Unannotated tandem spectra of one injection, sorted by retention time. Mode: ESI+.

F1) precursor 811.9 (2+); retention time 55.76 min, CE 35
m/e: 666.3 680.3 681.0 722.8 736.4 737.1 737.9 788.3 789.0 793.7 802.3 1066.6 1164.5 1165.5
Rel. Int.: 95 425 178 106 170 999 91 129 82 85 75 69 73 161

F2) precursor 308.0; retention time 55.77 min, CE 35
m/e: 175.0 180.1 202.0 208.1 209.2 216.0 223.0 238.0 244.1 245.1 266.0 280.0
Rel. Int.: 73 24 291 87 85 15 31 30 912 150 559 999

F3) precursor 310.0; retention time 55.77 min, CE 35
m/e: 175.1 177.1 202.0 204.0 208.1 209.1 240.1 244.1 245.1 246.1 247.1 267.2 268.0 281.9
Rel. Int.: 30 51 95 168 52 61 23 275 94 577 73 29 486 999

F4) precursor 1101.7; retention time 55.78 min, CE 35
m/e: 339.2 391.3 485.3 486.3 504.1 607.3 647.2 665.2 891.4 892.5 970.4 1043.5 1073.6 1083.6
Rel. Int.: 62 33 180 78 45 86 280 999 81 47 47 179 41 271

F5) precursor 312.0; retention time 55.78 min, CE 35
m/e: 177.1 179.0 204.0 206.1 209.1 210.1 211.2 246.0 247.1 248.0 249.1 269.9 283.2 284.0
Rel. Int.: 54 31 182 103 44 41 49 562 144 319 25 584 93 999

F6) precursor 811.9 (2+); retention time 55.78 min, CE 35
m/e: 666.3 667.1 680.5 681.4 723.2 728.5 736.7 737.5 788.8 793.8 1066.5 1165.6 1166.6 1223.6
Rel. Int.: 74 98 530 138 160 92 406 999 251 74 57 156 123 63

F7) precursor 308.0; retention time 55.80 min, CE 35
m/e: 175.0 180.2 202.1 208.1 209.1 215.9 223.0 238.0 240.1 244.0 245.0 266.0 280.0
Rel. Int.: 93 23 264 74 103 16 22 30 13 878 119 530 999

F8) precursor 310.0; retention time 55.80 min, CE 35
m/e: 177.0 202.1 204.1 208.1 209.1 210.1 211.2 240.0 244.1 245.1 246.1 247.1 268.0 282.0
Rel. Int.: 58 104 187 34 58 30 32 35 250 51 589 75 487 999

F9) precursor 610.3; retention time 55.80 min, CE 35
m/e: 195.1 236.1 365.3 366.4 368.2 397.3 398.4 436.1 437.2 448.2 449.2 577.3 578.3 592.3
Rel. Int.: 132 71 123 47 116 895 264 139 36 999 306 186 117 42

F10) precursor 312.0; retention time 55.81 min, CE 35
m/e: 177.1 182.0 204.0 205.9 209.1 210.1 211.2 242.1 246.0 247.1 248.1 249.1 270.0 284.0
Rel. Int.: 59 30 210 93 38 48 62 28 584 108 282 50 549 999

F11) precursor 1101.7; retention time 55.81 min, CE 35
m/e: 339.2 485.3 486.3 504.2 598.3 607.3 632.2 647.3 665.2 891.4 892.4 970.4 1043.4 1083.6
Rel. Int.: 61 159 49 44 33 97 33 228 999 89 57 39 181 264

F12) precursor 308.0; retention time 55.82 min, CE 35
m/e: 106.1 175.0 180.1 202.0 208.1 209.2 216.1 223.1 238.0 244.1 245.0 266.0 280.0
Rel. Int.: 15 84 26 311 61 87 22 21 27 825 104 524 999

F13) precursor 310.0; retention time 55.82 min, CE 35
m/e: 175.0 177.0 202.0 204.1 208.1 209.1 211.1 240.1 244.1 245.1 246.2 247.1 268.0 281.9
Rel. Int.: 25 37 79 190 52 66 28 31 297 62 542 72 536 999

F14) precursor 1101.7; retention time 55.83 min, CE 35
m/e: 339.3 391.3 485.3 486.3 607.3 647.3 665.3 745.4 891.6 892.4 970.6 988.4 1043.4 1083.6
Rel. Int.: 69 41 169 57 86 238 999 43 89 44 63 47 166 307

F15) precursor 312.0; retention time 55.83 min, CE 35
m/e: 177.0 203.9 206.0 210.1 211.1 245.2 246.1 247.2 248.1 249.1 269.1 270.0 283.2 284.0
Rel. Int.: 67 213 108 56 65 85 618 198 314 49 76 547 221 999

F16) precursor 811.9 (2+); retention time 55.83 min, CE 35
m/e: 666.6 679.9 680.5 722.9 736.8 737.6 788.4 789.2 793.8 802.2 1066.5 1164.5 1165.6 1222.6
Rel. Int.: 126 113 491 115 999 310 172 103 95 76 85 78 198 81

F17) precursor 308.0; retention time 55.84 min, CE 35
m/e: 175.0 180.2 202.0 208.1 209.1 216.0 223.1 238.1 244.1 245.1 265.9 280.0
Rel. Int.: 67 25 289 69 103 20 22 30 885 108 532 999

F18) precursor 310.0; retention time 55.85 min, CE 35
m/e: 177.0 202.0 204.1 208.1 209.1 210.0 225.0 240.0 244.0 245.2 246.1 247.1 267.9 282.0
Rel. Int.: 50 97 151 41 44 24 25 21 274 51 455 77 451 999

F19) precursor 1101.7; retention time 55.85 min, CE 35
m/e: 339.2 485.3 486.3 504.2 514.3 607.3 647.3 665.2 891.4 892.4 970.4 988.4 1043.4 1083.6
Rel. Int.: 77 157 81 51 38 105 273 999 74 49 45 46 191 273

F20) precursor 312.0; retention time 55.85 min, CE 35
m/e: 177.1 204.0 206.0 209.2 210.1 211.2 245.3 246.1 247.1 248.1 249.1 269.9 283.2 284.0
Rel. Int.: 50 206 75 30 66 61 78 525 156 276 36 557 178 999

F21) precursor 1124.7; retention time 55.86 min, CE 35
m/e: 863.5 864.6 898.7 994.6 995.6 1037.7 1038.7 1061.7 1065.7 1066.6 1095.6 1096.7 1105.7 1106.6
Rel. Int.: 25 17 18 72 55 36 33 16 999 766 37 30 237 196

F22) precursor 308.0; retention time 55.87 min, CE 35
m/e: 175.0 180.2 202.1 208.1 209.1 216.1 223.0 238.0 244.1 245.2 266.0 280.0
Rel. Int.: 69 29 294 64 87 20 18 28 780 109 478 999

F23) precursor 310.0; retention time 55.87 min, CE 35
m/e: 175.0 177.0 202.1 204.1 208.1 209.2 210.2 240.0 244.1 245.1 246.1 247.1 268.0 282.0
Rel. Int.: 27 58 97 189 62 47 26 26 267 54 571 77 546 999

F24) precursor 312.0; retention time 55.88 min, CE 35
m/e: 177.0 204.0 206.1 209.1 210.1 211.1 245.0 246.1 247.1 248.0 269.2 269.9 283.2 284.0
Rel. Int.: 74 202 97 43 72 67 46 610 182 298 65 546 226 999

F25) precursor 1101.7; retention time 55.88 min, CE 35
m/e: 339.2 391.3 485.2 486.2 504.2 536.1 607.2 647.3 665.2 834.4 891.4 892.5 1043.5 1083.6
Rel. Int.: 55 31 137 75 32 29 59 260 999 31 49 63 182 246

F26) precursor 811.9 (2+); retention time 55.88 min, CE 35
m/e: 666.3 680.3 681.1 722.8 736.4 737.1 788.3 789.1 794.0 802.2 1066.5 1164.6 1165.6 1222.6
Rel. Int.: 94 425 131 100 166 999 133 84 76 76 60 74 157 61

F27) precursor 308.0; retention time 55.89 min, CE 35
m/e: 106.2 175.0 180.1 202.0 208.1 209.1 216.1 223.0 238.0 244.1 245.1 266.0 280.0
Rel. Int.: 11 73 28 259 65 79 15 23 27 816 126 489 999

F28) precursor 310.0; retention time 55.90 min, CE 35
m/e: 177.1 202.0 204.0 208.2 209.2 210.2 211.2 240.1 244.0 245.2 246.1 247.1 267.9 282.0
Rel. Int.: 47 99 205 54 70 30 29 32 278 84 570 82 497 999

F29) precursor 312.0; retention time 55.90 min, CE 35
m/e: 177.0 203.9 206.0 209.1 210.1 211.1 245.2 246.1 247.1 248.1 249.1 270.0 283.2 284.0
Rel. Int.: 66 232 116 46 55 57 47 649 162 344 53 664 197 999

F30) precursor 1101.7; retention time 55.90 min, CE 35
m/e: 339.1 391.3 485.3 486.3 504.1 607.3 647.2 665.3 891.4 892.2 970.4 1043.5 1073.4 1083.6
Rel. Int.: 63 29 177 58 52 95 285 999 52 58 34 194 33 224

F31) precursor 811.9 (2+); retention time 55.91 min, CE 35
m/e: 666.3 680.2 680.9 722.9 728.6 736.8 737.5 788.6 793.7 802.2 1066.5 1164.6 1165.6 1166.6
Rel. Int.: 132 447 231 146 72 999 567 275 116 83 84 93 204 78

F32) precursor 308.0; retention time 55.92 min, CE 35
m/e: 175.1 180.2 202.0 208.0 209.1 216.2 223.0 238.1 239.9 244.1 245.1 266.0 280.0
Rel. Int.: 72 27 287 86 100 16 21 27 12 851 124 579 999

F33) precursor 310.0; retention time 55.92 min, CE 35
m/e: 174.9 177.0 202.1 204.1 208.1 209.2 211.2 240.0 244.0 245.0 246.0 247.1 267.9 282.0
Rel. Int.: 32 53 97 171 41 56 25 30 259 48 506 81 512 999

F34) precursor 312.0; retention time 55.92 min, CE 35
m/e: 177.0 204.0 206.1 210.1 211.2 245.2 246.0 247.1 248.1 249.1 269.1 269.9 283.0 284.0
Rel. Int.: 63 184 102 54 59 70 555 153 283 51 61 517 112 999

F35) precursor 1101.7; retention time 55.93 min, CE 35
m/e: 339.1 485.3 486.3 504.3 598.3 607.2 647.3 665.3 891.3 892.3 970.4 988.5 1043.4 1083.7
Rel. Int.: 75 158 65 40 55 115 313 999 51 83 63 65 231 272

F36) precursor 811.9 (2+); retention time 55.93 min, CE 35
m/e: 666.6 680.2 681.0 722.7 723.6 736.8 737.5 788.7 793.7 802.2 1066.5 1164.6 1165.6 1166.6
Rel. Int.: 181 450 290 129 96 999 691 295 106 72 78 128 225 101

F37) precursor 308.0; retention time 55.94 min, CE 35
m/e: 106.1 175.0 180.1 202.0 208.1 209.2 216.0 223.0 238.0 244.1 245.1 266.0 280.0
Rel. Int.: 11 86 32 305 64 84 22 21 22 902 119 513 999

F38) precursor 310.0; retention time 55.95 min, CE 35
m/e: 175.2 177.0 202.0 204.1 208.1 209.1 211.1 240.1 244.1 245.0 246.0 247.1 267.9 282.0
Rel. Int.: 27 46 109 140 48 60 37 33 270 56 604 84 528 999

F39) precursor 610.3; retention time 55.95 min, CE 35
m/e: 174.2 195.1 236.2 365.2 366.2 368.3 397.3 398.3 436.2 448.2 449.2 577.3 578.4 592.2
Rel. Int.: 24 143 66 112 43 108 901 236 114 999 229 191 82 40

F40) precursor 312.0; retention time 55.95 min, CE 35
m/e: 177.0 204.2 206.1 208.2 209.2 210.1 211.1 246.0 247.1 248.0 249.1 269.8 283.0 284.0
Rel. Int.: 56 179 93 33 36 54 66 678 143 306 44 555 129 999

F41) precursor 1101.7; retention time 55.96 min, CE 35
m/e: 339.2 485.3 486.3 607.4 632.4 647.3 665.3 745.4 891.7 892.5 970.6 988.5 1043.6 1083.6
Rel. Int.: 56 129 78 86 47 241 999 58 67 60 53 52 165 285

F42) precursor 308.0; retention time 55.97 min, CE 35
m/e: 175.0 180.2 202.0 208.1 209.1 216.1 223.0 238.0 244.1 245.1 265.9 280.0
Rel. Int.: 80 27 256 82 68 23 20 20 807 103 479 999

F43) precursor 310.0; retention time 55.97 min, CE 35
m/e: 175.1 177.1 202.1 204.0 208.2 209.1 210.3 240.1 244.0 245.1 246.1 247.1 267.9 282.0
Rel. Int.: 28 50 91 205 38 68 35 36 271 71 530 83 582 999

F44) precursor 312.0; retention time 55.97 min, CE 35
m/e: 177.0 204.0 206.0 209.2 210.1 211.2 246.1 247.0 248.0 249.1 269.2 270.0 283.1 284.0
Rel. Int.: 55 168 100 33 56 50 574 140 323 41 48 555 110 999

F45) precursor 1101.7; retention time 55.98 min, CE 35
m/e: 339.2 485.3 486.3 504.3 598.2 607.3 647.3 665.3 891.4 892.4 970.5 1043.5 1073.5 1083.7
Rel. Int.: 58 160 90 38 29 80 293 999 60 65 58 180 39 258

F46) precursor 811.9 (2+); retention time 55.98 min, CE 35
m/e: 666.3 680.3 681.1 722.9 736.4 737.1 738.0 788.5 793.7 802.2 1066.5 1164.5 1165.6 1222.6
Rel. Int.: 117 441 178 115 199 999 80 240 83 74 67 81 186 68

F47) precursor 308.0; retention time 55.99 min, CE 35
m/e: 175.1 180.1 202.0 208.2 209.2 216.1 223.0 238.0 244.0 245.2 265.9 280.0
Rel. Int.: 83 25 287 68 93 24 27 37 917 147 593 999

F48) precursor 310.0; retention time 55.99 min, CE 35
m/e: 175.1 177.1 202.0 204.0 208.1 209.2 210.2 240.0 244.0 245.2 246.1 247.1 267.9 282.0
Rel. Int.: 29 45 87 188 48 53 28 30 267 80 495 74 474 999

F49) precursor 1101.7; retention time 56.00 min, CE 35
m/e: 339.2 485.3 486.4 504.2 598.3 607.3 647.4 665.3 745.3 891.4 892.4 970.4 1043.4 1083.7
Rel. Int.: 60 184 69 46 44 107 265 999 45 95 74 61 189 257

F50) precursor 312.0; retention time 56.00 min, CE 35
m/e: 177.1 204.0 206.1 209.1 210.1 211.1 245.3 246.1 247.1 248.1 269.2 270.0 283.2 284.0
Rel. Int.: 61 205 95 38 62 65 51 566 159 307 47 514 147 999

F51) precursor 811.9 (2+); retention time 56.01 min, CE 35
m/e: 666.5 680.5 681.4 723.2 728.7 736.7 737.5 788.8 794.1 802.6 1066.4 1067.5 1165.5 1166.6
Rel. Int.: 141 619 138 199 67 360 999 193 110 65 67 59 117 123

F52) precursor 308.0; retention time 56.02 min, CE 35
m/e: 106.1 175.1 180.1 202.1 208.1 209.1 216.0 223.0 238.0 244.0 245.1 266.0 280.0
Rel. Int.: 12 77 34 298 66 101 22 18 31 885 125 535 999

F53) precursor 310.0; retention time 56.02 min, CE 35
m/e: 175.0 177.0 202.0 204.0 208.1 209.1 210.3 211.1 244.1 245.1 246.1 247.2 267.9 282.0
Rel. Int.: 35 49 87 165 42 70 33 32 274 99 555 88 500 999

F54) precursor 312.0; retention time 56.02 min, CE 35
m/e: 177.0 204.1 206.0 209.2 210.1 211.2 245.2 246.1 247.1 248.0 269.0 270.0 283.0 284.0
Rel. Int.: 66 203 98 48 54 85 50 571 175 289 51 520 162 999

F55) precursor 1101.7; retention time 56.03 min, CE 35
m/e: 339.2 485.3 486.2 504.3 607.2 632.4 647.3 665.3 891.4 892.4 970.5 988.5 1043.3 1083.5
Rel. Int.: 51 197 78 54 77 41 251 999 60 55 64 53 230 269

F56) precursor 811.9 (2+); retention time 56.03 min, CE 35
m/e: 666.2 680.3 681.0 722.9 737.0 738.0 788.3 789.1 793.6 802.2 1066.5 1164.5 1165.6 1222.6
Rel. Int.: 101 377 148 93 999 73 133 95 78 77 55 57 128 60

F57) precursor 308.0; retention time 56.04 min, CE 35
m/e: 175.0 180.1 202.0 208.1 209.1 216.1 223.0 238.1 244.0 245.0 266.0 280.0
Rel. Int.: 80 26 276 78 78 22 22 32 836 102 577 999

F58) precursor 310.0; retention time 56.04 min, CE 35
m/e: 175.1 177.1 202.1 204.0 208.3 209.2 210.3 244.0 245.2 246.1 247.2 267.9 280.8 282.0
Rel. Int.: 35 54 93 183 54 70 31 317 97 543 67 559 31 999

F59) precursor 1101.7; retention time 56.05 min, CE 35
m/e: 339.2 485.3 486.3 504.3 607.2 647.3 665.2 891.5 892.5 970.5 988.5 1043.4 1073.5 1083.5
Rel. Int.: 50 191 68 55 109 292 999 99 68 58 32 153 33 299

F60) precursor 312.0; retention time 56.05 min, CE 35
m/e: 177.0 204.0 206.0 209.2 210.2 211.2 245.0 246.1 247.1 248.1 249.2 270.0 283.2 284.0
Rel. Int.: 73 179 90 38 55 65 37 571 137 288 34 605 108 999

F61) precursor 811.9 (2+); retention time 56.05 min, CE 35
m/e: 666.3 680.3 681.0 722.8 736.9 737.6 788.4 789.0 793.7 802.2 1066.5 1164.6 1165.6 1166.6
Rel. Int.: 109 440 193 134 999 335 163 85 110 84 66 91 158 71

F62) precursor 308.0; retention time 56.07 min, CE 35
m/e: 175.1 180.1 202.1 208.1 209.1 216.0 238.0 240.1 244.1 245.2 265.4 266.0 280.0
Rel. Int.: 91 31 306 81 89 20 32 11 981 129 17 529 999

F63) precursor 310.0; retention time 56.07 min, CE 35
m/e: 175.1 177.1 202.1 204.0 208.1 209.1 225.1 240.0 244.1 245.1 246.1 247.1 268.0 281.9
Rel. Int.: 31 37 100 176 43 76 28 30 257 51 540 89 496 999

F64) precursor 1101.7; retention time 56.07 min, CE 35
m/e: 339.3 485.3 486.3 607.3 632.3 647.4 665.3 745.4 891.4 892.4 970.5 988.5 1043.5 1083.6
Rel. Int.: 35 173 85 77 43 240 999 31 61 75 40 62 215 283

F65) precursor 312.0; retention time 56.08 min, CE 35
m/e: 177.1 203.9 206.1 208.3 209.2 210.1 211.1 246.0 247.1 248.1 249.1 270.0 283.3 284.0
Rel. Int.: 64 199 108 38 30 43 86 644 142 300 32 577 105 999

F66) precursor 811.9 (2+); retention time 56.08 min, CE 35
m/e: 666.6 680.3 681.1 722.8 736.8 737.5 788.4 789.1 793.9 802.2 1066.5 1164.6 1165.6 1222.6
Rel. Int.: 130 455 194 114 999 398 188 100 83 88 74 79 202 82

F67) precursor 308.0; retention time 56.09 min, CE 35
m/e: 175.1 180.1 202.0 208.1 209.2 216.1 223.0 238.0 244.0 245.2 266.0 280.0
Rel. Int.: 88 38 274 74 96 19 22 26 886 130 557 999

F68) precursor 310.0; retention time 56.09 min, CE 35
m/e: 175.1 177.1 180.2 202.0 204.0 208.1 209.1 240.0 244.0 245.2 246.1 247.1 267.9 282.0
Rel. Int.: 28 53 32 100 164 49 58 33 281 89 522 71 521 999

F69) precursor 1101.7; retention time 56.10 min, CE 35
m/e: 339.2 485.3 486.3 504.3 514.2 607.2 647.3 665.3 891.4 892.5 970.5 988.5 1043.5 1083.6
Rel. Int.: 54 159 73 45 41 88 292 999 54 64 57 46 183 247

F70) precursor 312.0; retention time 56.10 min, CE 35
m/e: 176.9 203.9 206.0 210.0 211.0 245.1 246.1 247.1 248.1 249.1 269.1 269.9 283.1 284.0
Rel. Int.: 66 207 115 74 70 59 611 210 317 44 63 607 190 999

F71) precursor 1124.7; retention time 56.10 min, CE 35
m/e: 863.7 898.6 899.6 994.6 995.6 1037.6 1038.7 1061.7 1065.6 1066.6 1095.6 1096.6 1105.7 1106.6
Rel. Int.: 25 17 16 76 75 35 41 16 956 999 34 34 197 246

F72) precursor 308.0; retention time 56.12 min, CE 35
m/e: 175.1 180.1 202.0 208.1 209.1 216.0 223.1 238.0 244.0 245.1 265.9 280.0
Rel. Int.: 79 28 284 72 76 26 27 27 882 141 542 999

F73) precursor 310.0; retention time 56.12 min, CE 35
m/e: 175.0 177.0 202.0 203.9 208.1 209.1 210.1 240.1 244.1 245.3 246.0 247.0 268.0 282.0
Rel. Int.: 31 58 98 178 50 63 25 24 281 91 509 93 519 999

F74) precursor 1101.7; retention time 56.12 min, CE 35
m/e: 339.2 485.3 486.3 607.2 632.3 647.2 665.3 891.4 892.4 970.4 988.4 1043.4 1073.4 1083.6
Rel. Int.: 58 166 62 78 42 315 999 63 71 55 52 183 33 279

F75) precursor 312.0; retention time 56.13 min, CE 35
m/e: 177.0 204.0 206.0 210.1 211.2 245.1 246.0 247.0 248.0 249.2 269.2 270.0 283.2 284.0
Rel. Int.: 67 217 92 60 73 63 600 221 310 42 97 528 211 999

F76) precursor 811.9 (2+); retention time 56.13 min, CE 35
m/e: 666.2 680.3 680.9 723.0 736.9 738.0 788.3 789.1 793.7 802.3 1066.6 1164.5 1165.5 1222.6
Rel. Int.: 89 334 108 126 999 75 143 81 77 55 49 70 135 57

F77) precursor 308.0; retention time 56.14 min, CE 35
m/e: 106.1 175.0 180.1 202.1 208.1 209.2 216.1 223.0 238.0 244.0 245.1 265.9 280.1
Rel. Int.: 11 87 30 277 91 108 17 30 26 929 104 489 999

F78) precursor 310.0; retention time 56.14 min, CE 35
m/e: 177.1 202.0 204.1 208.1 209.2 211.1 225.1 240.0 244.1 245.1 246.1 247.1 268.0 282.0
Rel. Int.: 43 75 158 34 54 32 24 24 231 36 479 80 466 999

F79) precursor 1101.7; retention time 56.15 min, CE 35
m/e: 339.2 485.3 486.3 607.3 632.4 647.4 665.3 745.3 891.4 892.3 970.4 988.6 1043.5 1083.7
Rel. Int.: 58 150 59 98 46 331 999 45 57 88 77 63 216 254

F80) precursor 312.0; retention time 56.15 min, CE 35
m/e: 177.1 203.9 206.0 208.1 209.1 210.0 211.1 246.0 247.1 248.1 249.2 269.9 283.1 284.0
Rel. Int.: 58 203 94 33 26 43 46 585 134 270 30 552 98 999

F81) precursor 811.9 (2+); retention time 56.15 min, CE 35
m/e: 666.3 667.0 680.2 681.0 722.8 736.9 737.6 788.3 789.1 794.0 1066.6 1165.6 1166.6 1222.6
Rel. Int.: 102 65 420 199 116 999 348 175 129 84 76 189 74 66

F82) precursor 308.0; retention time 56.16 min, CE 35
m/e: 175.1 180.2 202.1 208.1 209.2 216.2 223.0 238.0 240.1 244.1 245.1 266.0 280.0
Rel. Int.: 93 27 295 71 93 23 18 26 19 921 135 619 999

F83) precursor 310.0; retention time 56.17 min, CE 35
m/e: 176.9 202.0 204.0 208.1 209.1 210.2 240.0 244.0 245.1 246.0 247.2 268.0 281.2 282.0
Rel. Int.: 62 102 212 51 71 39 28 292 70 572 96 582 54 999

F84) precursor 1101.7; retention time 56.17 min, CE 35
m/e: 339.3 485.3 486.2 514.4 607.3 647.4 665.4 745.2 891.4 892.4 970.5 988.4 1043.5 1083.6
Rel. Int.: 36 164 58 40 90 315 999 36 73 75 60 52 199 299

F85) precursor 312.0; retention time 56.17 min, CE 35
m/e: 177.0 204.0 206.0 210.1 211.1 245.1 246.0 247.1 248.0 249.1 269.2 270.0 283.1 284.0
Rel. Int.: 55 204 108 56 64 59 572 156 333 41 60 545 140 999

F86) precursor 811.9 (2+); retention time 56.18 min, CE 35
m/e: 666.4 680.4 723.1 728.2 736.9 737.5 788.5 794.1 802.3 1066.5 1164.6 1165.6 1166.6 1222.6
Rel. Int.: 128 635 163 56 999 333 263 82 88 72 80 189 70 79

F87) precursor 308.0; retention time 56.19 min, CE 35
m/e: 106.2 175.0 180.2 202.0 208.1 209.2 216.1 223.1 238.0 244.1 245.2 266.0 280.0
Rel. Int.: 10 83 27 325 69 98 24 21 30 858 130 545 999

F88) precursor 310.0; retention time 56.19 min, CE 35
m/e: 175.0 177.1 202.1 204.0 208.1 209.2 211.1 240.0 244.1 245.1 246.1 247.0 268.0 282.0
Rel. Int.: 27 48 97 136 30 37 25 36 232 44 595 92 516 999

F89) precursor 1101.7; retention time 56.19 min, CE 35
m/e: 339.2 485.2 486.2 504.2 607.3 647.3 665.3 745.3 891.4 892.4 970.5 988.5 1043.4 1083.5
Rel. Int.: 56 193 56 43 120 298 999 41 80 52 60 57 192 306

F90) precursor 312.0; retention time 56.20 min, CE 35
m/e: 177.1 204.0 206.1 209.1 210.1 211.1 245.2 246.1 247.1 248.0 269.2 269.9 283.2 284.0
Rel. Int.: 49 202 97 37 71 67 54 536 190 285 80 484 177 999

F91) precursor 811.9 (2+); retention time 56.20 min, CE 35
m/e: 666.3 679.9 680.5 722.8 723.7 737.0 737.9 788.6 793.7 802.3 1164.6 1165.6 1166.6 1222.6
Rel. Int.: 75 78 340 68 47 999 81 152 80 68 58 128 56 47
